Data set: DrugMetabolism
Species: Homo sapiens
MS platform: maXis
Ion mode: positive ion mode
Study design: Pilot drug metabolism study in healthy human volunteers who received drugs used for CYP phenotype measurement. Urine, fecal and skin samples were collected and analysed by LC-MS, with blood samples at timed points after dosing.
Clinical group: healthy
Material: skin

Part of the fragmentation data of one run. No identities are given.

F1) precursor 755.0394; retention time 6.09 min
<pre>
99.072: 415
115.079: 313
117.085: 475
157.120: 728
171.136: 277
186.125: 524
206.136: 331
215.146: 247
244.161: 650
268.190: 301
273.187: 433
302.214: 469
331.223: 313
337.104: 656
389.264: 566
412.367: 331
447.295: 421
496.325: 409
505.338: 999
554.369: 259
563.375: 626
737.483: 253
738.509: 271
746.531: 301
751.473: 566
751.516: 313
751.610: 415
752.621: 361
753.489: 746
755.032: 553
</pre>

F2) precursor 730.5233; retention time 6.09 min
<pre>
81.026: 81
87.039: 222
99.076: 337
101.092: 160
108.082: 529
115.072: 350
117.088: 770
137.105: 360
157.105: 114
157.121: 226
159.137: 121
166.125: 453
175.130: 999
186.121: 300
195.148: 417
195.801: 176
196.141: 115
204.153: 93
215.153: 157
233.173: 406
244.165: 179
253.841: 80
259.850: 85
262.197: 110
273.188: 99
291.217: 226
367.265: 78
389.248: 95
425.314: 81
447.294: 199
487.317: 79
505.334: 217
563.379: 179
621.416: 87
679.466: 99
728.507: 80
</pre>

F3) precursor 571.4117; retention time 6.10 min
<pre>
81.025: 361
97.097: 59
101.092: 59
108.084: 82
115.108: 348
116.111: 98
117.085: 217
123.114: 96
131.081: 57
173.150: 585
175.130: 62
185.106: 66
185.134: 249
214.152: 338
231.191: 251
233.171: 101
243.169: 87
243.185: 98
244.128: 66
248.091: 64
261.110: 82
262.191: 91
267.164: 73
272.199: 66
283.260: 386
290.229: 59
291.228: 110
324.676: 66
337.107: 117
387.249: 64
427.211: 69
432.298: 59
447.290: 89
487.320: 71
564.415: 59
569.442: 999
</pre>

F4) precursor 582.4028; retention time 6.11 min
<pre>
108.081: 14
115.110: 12
124.083: 16
160.972: 11
166.091: 11
173.154: 19
179.100: 14
192.164: 19
225.173: 17
233.178: 23
238.144: 12
243.181: 15
248.201: 11
267.159: 19
269.194: 14
272.201: 15
280.198: 12
301.255: 13
301.702: 13
313.273: 13
323.227: 12
341.154: 15
364.444: 14
391.416: 13
403.170: 12
417.410: 11
430.374: 17
477.365: 12
505.292: 25
509.277: 11
558.015: 22
579.352: 23
579.445: 15
579.900: 13
580.424: 30
582.405: 999
</pre>

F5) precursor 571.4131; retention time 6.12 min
<pre>
81.026: 327
87.036: 54
101.095: 59
115.109: 467
117.085: 233
173.153: 601
174.152: 98
175.132: 82
185.133: 415
214.154: 262
231.191: 223
233.175: 65
243.176: 171
261.110: 57
272.194: 44
283.263: 146
284.265: 100
289.241: 182
299.284: 62
301.219: 53
301.714: 81
317.172: 89
337.114: 91
347.276: 47
371.242: 46
427.306: 48
429.289: 78
430.286: 50
503.359: 48
543.389: 55
552.514: 58
561.393: 46
569.439: 999
</pre>

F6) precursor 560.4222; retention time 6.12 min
<pre>
97.096: 51
101.091: 161
108.085: 102
113.025: 42
115.072: 124
115.108: 461
116.110: 65
117.086: 999
118.091: 67
119.093: 42
145.121: 45
159.133: 47
165.093: 47
166.137: 48
173.153: 290
174.150: 112
175.131: 302
176.135: 118
194.145: 56
195.134: 43
207.205: 51
209.111: 51
231.194: 62
233.110: 95
233.173: 307
234.177: 73
264.267: 60
291.219: 70
292.210: 47
293.154: 56
349.250: 71
375.352: 53
407.300: 60
557.403: 64
557.445: 113
558.449: 47
</pre>

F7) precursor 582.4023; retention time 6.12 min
<pre>
108.079: 10
115.109: 18
159.089: 9
166.127: 10
167.049: 9
173.151: 9
174.143: 11
185.133: 9
201.108: 8
214.171: 11
215.149: 9
227.130: 8
265.142: 8
267.148: 11
377.134: 10
395.370: 13
430.374: 12
455.985: 11
495.253: 10
508.220: 10
558.012: 9
574.510: 9
579.357: 8
579.410: 15
579.661: 8
579.922: 16
580.430: 19
580.720: 16
582.404: 999
</pre>

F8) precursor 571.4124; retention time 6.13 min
<pre>
81.026: 269
101.091: 37
115.109: 429
117.087: 190
173.123: 30
173.153: 470
174.157: 38
175.130: 112
185.132: 186
214.156: 231
215.153: 47
231.193: 108
233.117: 34
233.175: 101
243.177: 86
272.197: 75
272.702: 41
273.167: 32
283.264: 115
284.263: 33
289.239: 87
298.271: 30
311.221: 91
337.102: 33
369.267: 52
371.240: 108
387.278: 51
388.277: 33
421.244: 35
429.283: 61
430.287: 56
485.345: 76
487.328: 74
552.493: 35
569.441: 999
</pre>

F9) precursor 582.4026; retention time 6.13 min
<pre>
108.084: 6
115.105: 11
161.097: 6
169.082: 6
171.058: 7
173.151: 15
175.123: 5
185.108: 6
185.133: 6
203.093: 6
214.156: 19
231.201: 12
243.177: 13
267.152: 8
337.106: 8
383.267: 7
427.355: 6
484.660: 9
514.442: 7
558.011: 15
561.541: 5
562.520: 9
579.367: 9
579.410: 7
579.436: 8
579.929: 10
580.435: 8
580.494: 9
582.403: 999
</pre>

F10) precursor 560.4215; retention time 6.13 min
<pre>
99.074: 39
101.093: 81
102.095: 42
108.081: 103
109.110: 32
115.071: 122
115.109: 576
117.087: 999
118.095: 51
119.101: 43
145.122: 34
157.119: 49
159.134: 35
171.130: 35
173.150: 406
174.153: 30
175.131: 808
176.135: 56
182.833: 30
201.168: 56
215.065: 41
231.192: 49
233.172: 317
264.270: 41
275.165: 39
279.120: 32
279.244: 32
282.165: 52
289.243: 33
291.217: 118
312.264: 35
349.258: 95
391.210: 33
430.381: 42
539.444: 33
557.432: 33
</pre>

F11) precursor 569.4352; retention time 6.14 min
<pre>
81.027: 339
115.108: 365
117.087: 227
173.151: 348
174.141: 41
175.133: 61
185.133: 293
189.150: 37
214.154: 199
231.195: 171
232.200: 31
233.177: 75
243.171: 50
272.197: 53
280.259: 25
283.260: 127
289.237: 33
291.214: 51
301.223: 56
311.215: 51
334.233: 25
347.284: 24
371.232: 55
427.301: 58
428.296: 24
429.285: 59
429.367: 31
485.344: 51
545.362: 35
561.388: 29
567.467: 33
569.441: 999
</pre>

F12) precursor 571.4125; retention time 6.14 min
<pre>
81.026: 324
115.109: 407
116.113: 82
117.088: 225
173.152: 551
174.153: 83
175.131: 106
185.132: 399
214.155: 496
231.196: 150
232.197: 64
233.174: 112
243.177: 179
272.202: 117
283.263: 120
284.266: 31
289.238: 81
291.214: 65
301.218: 55
301.721: 58
317.170: 36
337.107: 46
347.284: 49
369.259: 44
371.238: 65
387.262: 33
388.284: 38
427.306: 38
429.287: 80
430.282: 32
445.319: 31
485.341: 40
487.322: 32
543.378: 32
544.387: 29
569.438: 999
</pre>

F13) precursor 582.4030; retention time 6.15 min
<pre>
99.076: 9
115.110: 10
173.152: 17
185.133: 19
188.101: 5
214.153: 25
244.215: 6
262.223: 7
267.156: 7
301.210: 8
323.267: 5
369.259: 6
505.304: 8
561.500: 12
562.505: 7
579.418: 8
579.520: 5
579.954: 6
582.403: 999
</pre>

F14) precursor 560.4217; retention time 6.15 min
<pre>
87.040: 102
99.076: 79
101.090: 58
115.070: 91
115.107: 710
116.114: 108
117.088: 999
118.089: 152
135.097: 54
146.109: 71
155.077: 40
166.125: 47
173.151: 500
174.153: 45
175.133: 833
176.134: 146
229.191: 50
233.173: 230
234.184: 61
239.153: 45
261.222: 41
290.847: 45
291.152: 44
291.219: 111
307.246: 50
309.227: 47
337.101: 55
367.256: 45
369.318: 45
447.262: 54
472.662: 57
503.322: 54
542.504: 41
557.266: 40
557.381: 52
557.433: 55
</pre>

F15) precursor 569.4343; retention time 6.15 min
<pre>
81.027: 201
101.091: 29
115.108: 278
117.088: 185
173.153: 453
175.127: 58
176.134: 34
185.131: 359
214.156: 306
215.146: 33
231.194: 100
232.199: 54
233.175: 81
243.175: 65
249.210: 26
272.198: 29
283.261: 55
289.242: 33
301.217: 33
317.168: 66
330.242: 44
347.265: 26
369.262: 48
371.236: 31
371.262: 33
387.266: 27
427.307: 45
429.279: 40
445.320: 55
485.347: 40
487.323: 27
543.387: 55
545.370: 28
567.222: 27
567.413: 36
569.438: 999
</pre>

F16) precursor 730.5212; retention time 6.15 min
<pre>
81.026: 227
87.039: 283
99.077: 424
101.093: 300
108.081: 394
115.072: 263
117.088: 999
137.104: 604
157.100: 118
157.122: 379
166.127: 361
175.132: 959
177.117: 112
186.123: 295
195.803: 260
215.150: 370
224.168: 127
229.138: 139
233.174: 643
235.157: 139
253.844: 110
258.165: 114
273.189: 243
291.217: 207
302.207: 106
349.256: 116
371.240: 113
398.276: 114
427.288: 113
447.298: 208
487.319: 110
505.337: 340
563.377: 181
564.390: 127
621.418: 195
679.457: 226
</pre>

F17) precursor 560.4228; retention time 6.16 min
<pre>
99.076: 78
101.092: 154
108.083: 112
115.071: 213
115.108: 613
116.110: 75
117.087: 999
118.091: 105
137.103: 69
145.117: 57
155.079: 35
157.118: 69
159.111: 41
166.126: 48
173.118: 58
173.151: 385
174.127: 35
174.154: 81
175.132: 517
176.134: 103
185.129: 33
219.180: 36
233.174: 343
234.177: 69
278.138: 40
291.212: 104
310.302: 42
317.186: 34
337.112: 39
349.255: 55
407.308: 42
465.343: 42
466.347: 41
557.428: 55
557.474: 49
558.462: 39
</pre>

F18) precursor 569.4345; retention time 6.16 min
<pre>
81.026: 347
101.091: 53
108.057: 37
115.073: 71
115.109: 302
117.087: 237
137.099: 40
166.128: 43
173.152: 428
174.153: 51
175.132: 136
185.133: 517
197.117: 37
214.156: 255
231.193: 60
232.205: 52
233.171: 73
243.178: 135
255.157: 51
272.192: 46
283.262: 176
284.292: 54
289.242: 61
307.255: 37
347.281: 49
369.267: 68
371.236: 88
427.300: 37
429.285: 136
445.317: 40
485.343: 42
543.395: 41
565.606: 37
566.582: 40
567.374: 48
569.439: 999
</pre>

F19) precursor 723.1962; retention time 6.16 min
<pre>
87.039: 192
99.075: 151
101.093: 195
108.082: 586
115.071: 309
116.076: 35
117.088: 999
118.092: 87
133.081: 50
137.103: 351
157.119: 176
166.126: 339
175.131: 847
176.133: 42
193.146: 51
195.141: 45
204.150: 151
224.167: 45
231.156: 45
233.175: 563
234.189: 75
271.838: 33
291.215: 221
292.216: 42
349.259: 75
367.272: 115
407.311: 45
408.305: 33
409.308: 36
425.318: 87
465.335: 45
541.409: 33
663.455: 55
719.526: 45
720.507: 54
721.526: 173
</pre>

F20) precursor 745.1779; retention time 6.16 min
<pre>
87.039: 26
99.076: 42
101.088: 38
117.084: 43
157.098: 62
157.121: 38
159.126: 28
166.126: 40
175.130: 81
206.146: 23
215.147: 64
233.111: 24
233.177: 75
244.165: 28
273.189: 50
291.217: 46
363.915: 25
389.251: 29
409.266: 41
438.291: 43
447.300: 35
496.331: 28
563.382: 40
621.410: 29
679.463: 41
680.464: 25
728.516: 27
737.508: 32
741.570: 25
741.608: 23
742.003: 24
742.493: 345
742.994: 261
743.192: 31
743.499: 116
745.176: 999
</pre>

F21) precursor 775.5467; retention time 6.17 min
<pre>
99.078: 350
101.092: 397
115.073: 359
117.086: 744
157.119: 334
175.133: 429
185.115: 394
186.121: 533
206.136: 243
215.148: 999
233.175: 318
235.158: 240
244.165: 738
247.832: 202
264.174: 246
273.181: 545
291.219: 183
302.204: 259
302.710: 268
331.226: 343
331.730: 208
337.105: 372
342.919: 167
389.249: 202
409.265: 224
447.294: 369
467.304: 167
505.337: 366
554.374: 167
563.375: 293
583.394: 261
679.470: 186
771.684: 205
772.686: 202
773.533: 227
773.577: 280
</pre>

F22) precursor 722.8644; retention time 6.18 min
<pre>
87.038: 175
99.077: 307
101.091: 166
108.082: 383
115.073: 447
116.072: 45
117.088: 999
135.098: 75
137.104: 371
157.121: 134
159.134: 86
166.125: 314
175.131: 770
176.137: 120
195.147: 164
204.153: 93
224.170: 42
231.156: 74
233.175: 431
234.182: 105
262.704: 38
291.216: 235
292.221: 47
309.228: 54
320.234: 69
349.262: 134
367.268: 84
389.250: 38
425.310: 97
465.349: 51
483.356: 103
521.370: 39
523.392: 54
658.479: 56
719.502: 65
719.987: 47
</pre>

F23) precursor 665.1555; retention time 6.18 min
<pre>
87.041: 70
99.077: 155
101.089: 72
108.081: 145
115.071: 128
117.087: 368
137.105: 93
147.110: 50
157.122: 48
166.129: 92
175.130: 280
176.129: 56
195.148: 114
229.143: 71
231.158: 69
233.175: 247
245.141: 50
253.189: 41
262.203: 43
291.217: 64
349.258: 42
350.255: 40
365.134: 42
407.301: 53
425.326: 40
483.349: 47
483.377: 41
551.323: 76
583.931: 46
661.349: 50
661.950: 187
662.458: 116
662.974: 53
663.424: 60
663.484: 135
663.552: 999
</pre>

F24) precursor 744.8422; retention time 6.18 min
<pre>
87.040: 42
99.076: 52
101.092: 40
108.082: 50
115.072: 47
117.086: 135
157.101: 45
166.120: 34
175.129: 161
204.153: 61
213.119: 41
215.149: 52
232.114: 53
233.172: 69
273.190: 55
286.854: 40
291.216: 40
299.058: 47
325.215: 50
389.251: 44
438.288: 33
447.295: 50
465.344: 32
467.307: 71
496.337: 69
505.333: 41
525.852: 40
554.372: 55
641.431: 40
737.492: 54
741.585: 50
741.991: 35
742.496: 158
742.991: 186
743.193: 63
744.845: 999
</pre>

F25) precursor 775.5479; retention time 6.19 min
<pre>
81.026: 185
87.038: 177
99.075: 131
115.071: 299
117.088: 446
157.118: 154
159.134: 128
175.131: 505
185.114: 282
186.123: 376
206.138: 248
214.138: 199
215.145: 474
233.176: 468
243.156: 192
244.166: 563
273.187: 999
291.216: 131
302.211: 303
302.705: 214
306.207: 162
325.214: 154
337.101: 162
387.234: 137
389.250: 277
438.285: 200
447.293: 328
503.322: 132
505.337: 192
545.372: 166
563.383: 180
621.422: 399
679.463: 215
737.508: 226
771.687: 203
773.573: 157
</pre>

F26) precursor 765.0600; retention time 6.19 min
<pre>
87.038: 69
99.072: 105
101.096: 78
108.082: 524
115.073: 358
117.089: 625
118.090: 103
137.102: 442
155.101: 77
157.120: 193
159.134: 96
166.126: 392
173.121: 124
175.130: 999
176.133: 102
195.145: 209
204.152: 277
224.168: 71
233.176: 654
253.188: 88
262.194: 283
263.163: 74
289.183: 78
291.216: 289
292.219: 68
320.741: 72
337.108: 105
349.255: 109
350.260: 74
367.272: 121
421.233: 106
425.314: 74
465.337: 87
761.581: 172
762.578: 103
763.538: 85
</pre>

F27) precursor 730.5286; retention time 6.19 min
<pre>
81.026: 162
87.042: 338
99.077: 325
101.092: 268
108.082: 554
115.073: 299
117.087: 801
137.104: 623
157.119: 270
159.135: 153
166.126: 530
175.131: 995
186.124: 627
195.145: 575
214.140: 202
215.147: 999
233.174: 783
235.157: 145
244.164: 182
251.185: 159
253.197: 148
253.847: 228
273.186: 197
279.200: 139
293.202: 176
302.205: 165
349.259: 137
398.284: 165
427.301: 159
447.293: 481
485.340: 145
505.336: 347
563.360: 166
621.417: 211
622.427: 208
679.465: 288
</pre>

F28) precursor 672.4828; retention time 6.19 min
<pre>
87.040: 369
99.073: 414
101.091: 178
108.079: 773
115.073: 388
117.086: 999
137.105: 611
157.121: 563
166.126: 592
175.132: 830
185.114: 220
195.150: 239
196.133: 169
214.134: 178
215.149: 331
224.164: 213
233.177: 267
234.178: 296
244.173: 261
253.845: 220
273.190: 417
279.195: 159
291.214: 286
291.231: 321
331.230: 153
389.248: 251
425.385: 204
447.297: 407
545.366: 153
563.396: 194
621.422: 191
622.455: 156
668.808: 194
669.441: 175
669.509: 156
670.470: 165
</pre>

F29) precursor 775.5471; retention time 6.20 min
<pre>
81.025: 268
99.076: 244
101.092: 204
115.072: 248
117.088: 684
157.105: 425
175.131: 618
185.113: 248
186.123: 999
206.140: 149
214.137: 189
215.144: 824
233.173: 275
235.161: 280
243.154: 154
244.165: 647
273.186: 810
301.198: 120
302.210: 674
302.707: 135
305.872: 136
331.228: 177
331.731: 144
360.251: 177
389.253: 328
447.295: 438
503.326: 200
505.334: 460
561.356: 180
563.376: 422
564.383: 134
621.417: 279
679.456: 289
680.465: 145
737.499: 351
772.023: 121
</pre>

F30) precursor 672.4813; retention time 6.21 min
<pre>
81.027: 247
99.076: 477
101.090: 192
108.080: 748
115.072: 391
117.086: 765
137.103: 790
157.118: 330
166.124: 728
175.131: 711
176.136: 323
185.121: 206
195.146: 371
204.157: 179
215.148: 542
224.169: 347
231.161: 179
233.176: 999
244.164: 244
251.190: 179
254.180: 258
273.210: 196
274.189: 264
291.216: 261
349.261: 347
387.230: 182
389.252: 278
423.365: 240
425.376: 278
445.268: 182
447.284: 189
505.327: 275
514.356: 172
563.377: 309
621.424: 233
670.515: 182
</pre>

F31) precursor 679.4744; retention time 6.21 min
<pre>
99.075: 44
117.087: 42
157.122: 20
175.130: 20
186.124: 30
187.118: 18
244.164: 38
248.169: 17
273.186: 30
337.104: 383
338.107: 102
365.135: 999
366.137: 175
367.139: 64
371.239: 22
389.252: 19
409.269: 17
409.775: 26
429.290: 34
437.283: 29
438.293: 31
439.296: 20
467.302: 52
467.800: 21
496.329: 49
525.349: 28
554.872: 32
555.387: 20
641.420: 18
676.466: 18
676.785: 21
677.123: 26
677.451: 34
677.499: 36
677.800: 19
679.470: 64
</pre>

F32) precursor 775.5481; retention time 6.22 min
<pre>
81.026: 258
99.076: 325
101.092: 364
115.072: 382
117.087: 586
157.100: 490
157.119: 215
175.132: 782
185.115: 244
186.123: 960
197.114: 127
214.136: 269
215.144: 989
233.174: 387
244.165: 993
272.177: 213
273.186: 999
302.210: 429
302.709: 367
331.219: 172
360.254: 155
389.254: 361
447.295: 265
503.318: 240
505.336: 434
561.360: 207
563.382: 394
621.422: 265
677.444: 139
679.459: 281
737.495: 169
771.516: 234
772.018: 212
772.520: 165
773.020: 143
773.520: 144
</pre>

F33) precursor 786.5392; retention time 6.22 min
<pre>
99.076: 13
117.089: 15
157.119: 11
175.131: 21
184.067: 7
186.122: 11
215.144: 11
244.175: 8
273.184: 7
302.206: 14
331.219: 6
360.250: 6
365.142: 18
366.144: 8
447.298: 8
505.336: 10
561.354: 8
563.388: 10
589.531: 10
621.419: 8
622.425: 7
679.458: 7
782.047: 6
782.631: 7
783.536: 43
783.625: 15
783.873: 57
784.060: 27
784.204: 60
784.459: 7
784.546: 57
784.641: 11
784.873: 8
786.538: 999
</pre>

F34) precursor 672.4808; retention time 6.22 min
<pre>
81.026: 204
87.038: 173
99.077: 241
108.082: 580
115.071: 339
117.088: 999
137.107: 352
157.102: 283
166.126: 302
175.131: 350
176.789: 154
177.112: 175
186.123: 185
195.145: 212
195.806: 129
204.151: 231
215.145: 185
224.170: 148
231.161: 127
233.193: 137
234.170: 135
235.167: 129
244.172: 123
253.871: 121
291.217: 452
302.208: 166
371.241: 131
389.243: 339
425.379: 150
427.799: 137
445.275: 123
447.292: 368
505.343: 166
563.386: 198
621.403: 179
669.525: 208
</pre>

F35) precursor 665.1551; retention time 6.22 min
<pre>
87.042: 38
99.076: 71
101.093: 74
102.095: 31
108.082: 180
115.072: 130
116.076: 28
117.086: 378
118.092: 68
137.105: 180
157.122: 44
166.125: 120
175.131: 329
176.132: 40
193.142: 29
195.148: 64
204.153: 28
215.167: 35
224.171: 60
233.176: 142
234.172: 32
244.152: 35
291.218: 30
325.204: 41
349.259: 32
365.138: 89
367.265: 28
459.013: 24
495.268: 29
599.429: 40
607.393: 45
661.347: 31
662.365: 41
662.444: 24
663.460: 98
663.553: 999
</pre>

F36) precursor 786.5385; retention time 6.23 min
<pre>
87.038: 5
101.094: 5
117.087: 11
118.091: 6
157.105: 15
175.131: 17
186.119: 9
215.139: 10
233.171: 18
244.165: 9
273.182: 7
296.893: 6
302.209: 7
313.194: 9
331.206: 9
337.109: 6
365.135: 11
447.304: 12
505.337: 16
604.526: 6
621.410: 14
679.456: 5
680.469: 7
721.103: 5
737.491: 9
782.633: 9
783.539: 36
783.631: 17
783.876: 48
784.067: 35
784.212: 40
784.553: 46
784.631: 12
784.872: 6
786.538: 999
</pre>

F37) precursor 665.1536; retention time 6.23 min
<pre>
87.038: 87
99.077: 139
101.094: 60
108.081: 196
115.072: 186
117.087: 441
118.090: 86
133.098: 25
137.104: 187
157.122: 33
166.127: 153
175.131: 237
176.137: 51
195.792: 27
204.158: 36
213.117: 28
231.165: 27
233.174: 219
264.265: 30
291.217: 61
309.226: 45
325.199: 67
349.253: 33
367.265: 43
425.309: 47
483.352: 31
495.286: 33
552.317: 26
599.434: 42
661.359: 56
661.466: 30
662.365: 106
662.482: 48
663.380: 40
663.464: 76
663.554: 999
</pre>

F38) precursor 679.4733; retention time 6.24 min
<pre>
99.074: 30
117.088: 53
157.116: 31
175.134: 46
186.122: 40
215.146: 49
244.168: 27
247.829: 33
248.162: 31
267.178: 45
273.184: 52
286.855: 36
302.204: 34
305.874: 40
337.106: 465
338.107: 111
365.137: 999
366.138: 214
367.137: 33
380.743: 27
408.259: 25
409.258: 45
409.771: 40
438.289: 34
438.790: 48
447.284: 31
496.333: 33
496.838: 33
525.355: 37
603.431: 26
641.443: 29
676.784: 45
677.126: 31
677.449: 38
677.476: 36
679.464: 27
</pre>

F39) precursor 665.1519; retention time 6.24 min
<pre>
87.039: 85
97.059: 24
99.076: 181
101.092: 52
108.082: 261
115.070: 122
116.074: 35
117.088: 602
118.091: 39
137.104: 304
146.108: 23
157.121: 127
166.126: 231
173.112: 24
175.131: 413
176.132: 45
195.146: 114
204.153: 86
224.170: 51
231.157: 44
233.173: 305
234.179: 66
262.196: 82
291.216: 100
325.199: 24
349.257: 47
365.136: 88
366.140: 34
423.361: 27
425.311: 26
599.442: 26
661.361: 53
662.360: 67
663.360: 27
663.474: 78
663.553: 999
</pre>

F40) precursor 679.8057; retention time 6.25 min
<pre>
81.026: 39
99.075: 27
117.085: 67
186.122: 55
233.173: 30
244.163: 32
248.159: 26
267.175: 62
273.189: 56
313.195: 31
325.226: 29
337.105: 419
338.109: 86
351.730: 29
365.136: 999
366.141: 201
380.248: 30
389.252: 78
400.264: 25
409.271: 49
409.773: 45
438.286: 30
447.295: 46
467.315: 49
467.809: 26
496.336: 28
496.831: 61
505.335: 47
525.353: 40
603.398: 36
603.444: 45
641.431: 29
676.793: 44
677.114: 45
677.450: 51
677.485: 40
</pre>
